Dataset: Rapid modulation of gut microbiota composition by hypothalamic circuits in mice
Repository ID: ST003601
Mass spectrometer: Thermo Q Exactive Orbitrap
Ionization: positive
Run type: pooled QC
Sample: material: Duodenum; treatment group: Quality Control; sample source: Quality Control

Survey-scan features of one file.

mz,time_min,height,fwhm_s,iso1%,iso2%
432.2088,4.69,4.3e4,20,-,-
748.5259,4.69,4.0e4,33,-,-
210.1487,4.69,4.0e4,39,-,-
150.1277,4.74,3.1e5,16,-,-
183.0916,4.74,2.2e5,20,-,-
330.2997,4.74,5.4e4,32,-,-
177.1387,4.74,4.0e4,20,-,-
182.1539,4.80,7.7e5,20,11,-
446.3990,4.80,4.0e5,16,29,-
138.1277,4.80,2.4e5,20,-,-
272.1852,4.80,1.3e5,16,-,-
115.1230,4.80,1.2e5,16,-,-
173.1073,4.80,1.1e5,23,-,-
150.0774,4.80,1.1e5,46,-,-
200.1070,4.80,8.6e4,13,-,-
589.3518,4.80,5.5e4,16,-,-
428.3517,4.80,5.0e4,16,-,-
95.0634,4.80,4.7e4,20,-,-
162.1124,4.80,3.4e4,62,-,-
130.0499,4.85,1.3e6,16,-,-
104.0706,4.85,6.0e5,39,-,-
172.0603,4.85,3.4e5,16,-,-
340.1248,4.85,1.7e5,13,-,-
211.0687,4.85,1.6e5,16,-,-
171.0763,4.85,1.5e5,16,-,-
390.3209,4.85,1.1e5,26,-,-
151.1230,4.85,1.1e5,16,-,-
147.0764,4.85,9.6e4,23,-,-
334.1603,4.85,7.1e4,13,-,-
267.0975,4.85,6.3e4,13,-,-
258.2062,4.85,5.8e4,16,-,-
144.1747,4.85,5.2e4,46,-,-
184.0605,4.85,4.0e4,20,-,-
661.3186,4.85,3.8e4,23,-,-
112.0757,4.85,3.7e4,20,-,-
220.1001,4.91,7.8e5,20,10,7
160.1332,4.91,7.7e5,13,7,-
88.0757,4.91,4.6e5,52,-,-
247.1286,4.91,3.3e5,16,-,-
229.1181,4.91,3.1e5,16,-,-
168.0655,4.91,2.0e5,29,-,-
141.1135,4.91,1.5e5,65,-,-
361.1713,4.91,1.0e5,20,-,-
232.1178,4.91,7.3e4,23,-,-
291.1007,4.91,6.9e4,16,-,-
371.2282,4.91,6.7e4,26,-,-
148.0378,4.91,6.4e4,16,-,-
148.0489,4.91,6.3e4,26,-,-
132.0768,4.91,5.4e4,16,-,-
168.1382,4.91,5.2e4,33,-,-
409.2442,4.91,5.1e4,13,-,-
503.2458,4.91,4.7e4,16,-,-
520.2726,4.91,4.1e4,13,-,-
122.0271,4.91,3.5e4,26,-,-
149.0396,4.91,3.3e4,30,-,-
61.0287,4.91,3.2e4,36,-,-
458.3627,4.91,2.9e4,20,-,-
134.0264,4.91,2.5e4,20,-,-
180.1018,4.96,7.7e5,16,11,-
210.0915,4.96,4.9e5,20,-,-
358.3312,4.96,3.8e5,16,22,-
224.1072,4.96,2.2e5,16,-,-
259.2013,4.96,1.7e5,20,-,-
131.1623,4.96,1.6e5,81,-,-
170.0811,4.96,9.0e4,20,-,-
740.5210,4.96,7.1e4,23,72,-
274.1395,4.96,6.1e4,20,-,-
130.0611,4.96,5.7e4,30,-,-
334.2372,4.96,5.7e4,13,-,-
742.5375,4.96,5.7e4,23,-,-
405.1973,4.96,4.6e4,16,-,-
71.0604,4.96,4.3e4,264,-,-
543.3132,4.96,3.7e4,13,-,-
108.0808,4.96,3.7e4,68,-,-
188.0740,4.96,3.6e4,13,-,-
105.0698,4.96,3.6e4,46,-,-
719.5396,4.96,3.4e4,20,-,-
172.1332,4.96,3.4e4,59,-,-
156.0654,4.96,2.7e4,13,-,-
310.1645,5.02,7.5e5,16,16,-
512.4675,5.02,2.4e5,13,-,-
432.3831,5.02,1.5e5,16,32,-
208.0637,5.02,9.5e4,20,-,-
176.1645,5.02,4.9e4,16,-,-
134.0712,5.02,3.2e4,23,-,-
102.0372,5.02,3.1e4,23,-,-
231.1703,5.02,2.9e4,23,-,-
245.0765,5.07,5.0e5,16,-,-
476.3730,5.07,4.2e5,10,-,-
484.4359,5.07,3.9e5,13,-,-
156.1383,5.07,3.2e5,20,-,-
113.0345,5.07,2.8e5,16,-,-
514.2832,5.07,2.6e5,26,-,-
293.1128,5.07,2.0e5,13,-,-
333.2169,5.07,1.5e5,16,-,-
136.1120,5.07,1.4e5,46,-,-
174.1852,5.07,1.4e5,13,-,-
541.1959,5.07,1.3e5,16,-,-
240.1956,5.07,1.0e5,26,-,-
144.1383,5.07,8.0e4,23,-,-
